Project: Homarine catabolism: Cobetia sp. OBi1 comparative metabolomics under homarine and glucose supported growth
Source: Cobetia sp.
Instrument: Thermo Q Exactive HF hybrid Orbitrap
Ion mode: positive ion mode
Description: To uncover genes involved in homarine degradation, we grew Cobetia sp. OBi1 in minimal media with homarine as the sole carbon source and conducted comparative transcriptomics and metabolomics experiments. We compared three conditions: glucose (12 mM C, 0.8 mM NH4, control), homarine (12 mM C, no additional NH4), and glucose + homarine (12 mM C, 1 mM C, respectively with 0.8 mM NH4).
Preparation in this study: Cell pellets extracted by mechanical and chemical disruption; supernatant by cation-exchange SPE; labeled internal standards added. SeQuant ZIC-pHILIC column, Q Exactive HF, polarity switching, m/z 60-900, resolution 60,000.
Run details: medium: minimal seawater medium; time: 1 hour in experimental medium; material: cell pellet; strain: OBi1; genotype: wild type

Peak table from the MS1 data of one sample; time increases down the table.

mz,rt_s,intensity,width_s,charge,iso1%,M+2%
111.081,839,8.5e3,116,-,-,-
134.045,839,8.4e3,11,-,-,-
199.181,840,2.2e4,183,-,-,-
188.128,840,7.6e3,43,-,-,-
170.100,841,9.2e3,84,-,-,-
256.264,842,8.0e3,42,-,-,-
613.159,844,5.0e4,19,-,-,-
711.127,844,2.4e4,16,1,31,-
432.238,844,8.8e3,22,-,-,-
174.113,844,8.2e3,94,-,-,-
144.102,844,8.0e3,27,-,-,-
404.026,845,2.0e4,23,-,-,-
397.974,845,1.3e4,29,-,-,-
274.032,845,9.8e3,17,-,-,-
251.991,846,1.8e4,104,-,-,-
323.057,846,1.4e4,13,-,-,-
104.037,846,8.0e3,73,-,-,-
188.958,847,2.0e4,37,-,-,-
221.008,847,1.6e4,24,-,-,-
614.162,847,1.3e4,16,-,-,-
112.040,847,7.7e3,6,-,-,-
223.977,848,1.9e4,77,-,-,-
431.014,848,1.2e4,19,-,-,-
108.058,848,1.1e4,13,-,-,-
456.027,851,1.5e4,19,-,-,-
458.025,851,7.8e3,16,-,-,-
310.045,851,7.6e3,38,-,-,-
215.081,852,6.7e4,13,-,-,-
746.099,852,5.6e4,16,1,27,-
343.296,852,1.1e4,148,-,-,-
147.977,852,7.8e3,15,-,-,-
492.324,853,8.7e3,114,-,-,-
230.066,855,5.3e4,9,-,-,-
138.055,855,4.0e4,12,-,-,-
306.130,855,2.7e4,8,-,-,-
602.914,855,8.7e3,7,-,-,-
212.056,855,8.0e3,7,-,-,-
141.114,855,7.9e3,117,-,-,-
372.926,856,1.4e4,8,-,-,-
191.010,856,1.2e4,18,-,-,-
171.076,856,8.4e3,12,-,-,-
270.059,857,6.0e4,10,-,-,-
293.134,857,5.9e4,10,1,14,-
257.933,857,4.0e4,19,-,-,-
306.004,857,1.2e4,15,-,-,-
315.067,857,1.1e4,14,-,-,-
427.965,857,7.7e3,6,-,-,-
297.057,858,6.1e4,15,1,18,-
166.015,858,2.4e4,27,-,-,-
220.916,858,1.7e4,28,-,-,-
256.030,860,2.0e4,14,-,-,-
176.962,861,3.3e4,32,-,-,-
278.862,861,1.9e4,16,-,-,-
353.998,861,1.6e4,13,-,-,-
208.982,861,1.6e4,28,-,-,-
310.959,861,1.4e4,17,-,-,-
299.054,861,1.1e4,13,-,-,-
190.972,861,9.6e3,12,-,-,-
262.888,862,6.2e4,17,-,-,-
215.016,862,3.0e4,12,-,-,-
158.913,862,2.8e4,35,-,-,-
213.085,862,2.1e4,41,-,-,-
285.964,862,2.0e4,15,-,-,-
382.837,862,1.2e4,10,-,-,-
278.012,862,1.2e4,8,-,-,-
168.990,862,1.1e4,14,-,-,-
236.998,862,9.7e3,12,-,-,-
108.058,862,9.0e3,26,-,-,-
164.921,863,7.8e4,64,-,-,-
224.979,863,2.7e4,62,-,-,-
198.944,863,2.4e4,35,-,-,-
254.939,863,1.0e4,70,-,-,-
259.022,864,1.4e4,27,-,-,-
106.066,865,9.9e3,27,-,-,-
183.965,866,8.8e4,14,-,-,-
138.055,866,8.7e4,4,-,-,-
112.062,866,7.3e4,22,-,-,-
153.091,866,5.1e4,4,-,-,-
176.139,866,4.5e4,87,-,-,-
102.067,866,4.5e4,4,-,-,-
354.099,866,4.3e4,88,-,-,-
117.114,866,4.1e4,4,-,-,-
112.087,866,3.5e4,8,-,-,-
112.051,866,3.2e4,13,-,-,-
165.133,866,2.6e4,34,-,-,-
312.041,866,2.6e4,36,-,-,-
274.032,866,2.4e4,11,-,-,-
382.130,866,2.0e4,22,-,-,-
131.082,866,1.9e4,9,-,-,-
120.066,866,1.9e4,13,-,-,-
134.045,866,1.6e4,9,-,-,-
136.087,866,1.6e4,9,-,-,-
151.097,866,1.6e4,10,-,-,-
198.008,866,1.6e4,49,-,-,-
145.097,866,1.5e4,9,-,-,-
340.083,866,1.4e4,16,-,-,-
156.150,866,1.1e4,51,-,-,-
126.055,866,1.1e4,82,-,-,-
240.143,866,1.0e4,90,-,-,-
76.040,866,1.0e4,22,-,-,-
322.947,866,1.0e4,14,-,-,-
149.109,866,9.7e3,28,-,-,-
72.045,866,9.1e3,153,-,-,-
112.040,866,9.1e3,35,-,-,-
357.099,866,8.6e3,56,-,-,-
243.027,866,8.5e3,28,-,-,-
61.062,866,8.4e3,13,-,-,-
277.032,866,8.4e3,24,-,-,-
137.071,866,8.3e3,34,-,-,-
279.159,866,8.2e3,30,-,-,-
190.107,867,3.2e4,140,-,-,-
398.937,867,1.6e4,10,-,-,-
299.014,867,9.2e3,27,-,-,-
156.981,867,8.9e3,45,-,-,-
140.986,869,1.9e4,79,-,-,-
278.988,869,1.8e4,10,-,-,-
283.019,869,1.2e4,50,-,-,-
368.099,870,4.6e4,142,-,-,-
144.066,870,1.9e4,11,-,-,-
284.197,870,1.5e4,94,-,-,-
336.070,870,1.0e4,12,-,-,-
310.009,871,3.5e4,13,-,-,-
300.969,871,1.9e4,11,-,-,-
111.069,871,1.1e4,73,-,-,-
120.081,871,9.8e3,27,-,-,-
176.995,872,1.1e4,13,-,-,-
292.982,873,1.2e4,11,-,-,-
314.964,874,1.6e4,11,-,-,-
318.893,874,1.2e4,36,-,-,-
156.102,874,8.9e3,52,-,-,-
119.082,875,4.5e4,138,-,-,-
157.074,875,3.3e4,82,-,-,-
156.077,875,2.1e4,110,-,-,-
180.894,875,2.0e4,64,-,-,-
223.945,875,1.3e4,50,-,-,-
302.073,875,1.1e4,10,-,-,-
220.133,875,9.5e3,267,-,-,-
262.897,875,8.8e3,54,-,-,-
502.002,876,1.3e4,15,-,-,-
204.913,876,1.0e4,67,-,-,-
547.972,876,9.1e3,18,-,-,-
104.107,879,5.8e4,60,-,-,-
180.088,879,1.4e4,15,-,-,-
444.032,881,1.5e4,26,-,-,-
718.279,882,3.6e4,14,1,42,-
313.996,886,3.4e4,269,-,-,-
300.976,886,8.1e3,16,-,-,-
179.035,887,8.3e3,14,-,-,-
306.076,888,5.9e4,11,1,15,-
328.058,889,2.3e4,11,-,-,-
106.053,892,1.8e4,216,-,-,-
180.109,892,1.1e4,40,-,-,-
276.921,892,1.1e4,196,-,-,-
252.940,892,7.6e3,16,-,-,-
730.243,893,5.1e4,13,1,31,17
752.225,893,1.5e4,14,1,41,-
308.091,893,1.3e4,14,-,-,-
456.027,893,8.8e3,51,-,-,-
428.128,894,1.3e4,10,-,-,-
406.146,896,4.4e4,12,1,19,-
143.040,896,1.3e4,58,-,-,-
483.992,897,1.1e4,20,-,-,-
181.011,898,5.2e4,6,-,-,-
201.135,898,4.5e4,6,-,-,-
124.100,898,3.8e4,6,-,-,-
138.055,898,3.2e4,9,-,-,-
286.113,898,3.1e4,6,-,-,-
153.090,898,2.5e4,13,-,-,-
257.932,898,2.1e4,6,-,-,-
80.948,898,1.1e4,16,-,-,-
136.087,898,8.9e3,13,-,-,-
115.076,898,8.2e3,12,-,-,-
505.961,899,9.3e3,18,-,-,-
144.066,900,1.3e4,10,-,-,-
397.974,900,8.6e3,26,-,-,-
278.862,900,8.1e3,6,-,-,-
68.050,901,1.2e4,9,-,-,-
171.076,901,1.1e4,6,-,-,-
85.040,901,9.9e3,154,-,-,-
61.061,901,8.5e3,22,-,-,-
60.067,901,8.0e3,41,-,-,-
198.017,901,7.9e3,7,-,-,-
106.065,902,1.0e4,25,-,-,-
261.121,906,8.3e3,59,-,-,-
184.920,907,8.0e3,28,-,-,-
464.082,911,1.7e4,13,-,-,-
324.077,912,9.0e3,79,-,-,-
151.097,912,8.2e3,27,-,-,-
236.899,912,7.8e3,53,-,-,-
396.395,913,1.1e4,135,-,-,-
378.905,913,8.1e3,27,-,-,-
140.011,914,8.7e3,48,-,-,-
478.865,914,8.2e3,19,-,-,-
299.943,914,7.7e3,26,-,-,-
166.046,916,9.5e3,89,-,-,-
298.902,917,1.1e4,46,-,-,-
250.051,917,7.6e3,16,-,-,-
216.979,919,7.8e3,47,-,-,-
101.108,920,2.2e4,209,-,-,-
288.290,921,8.1e3,18,-,-,-
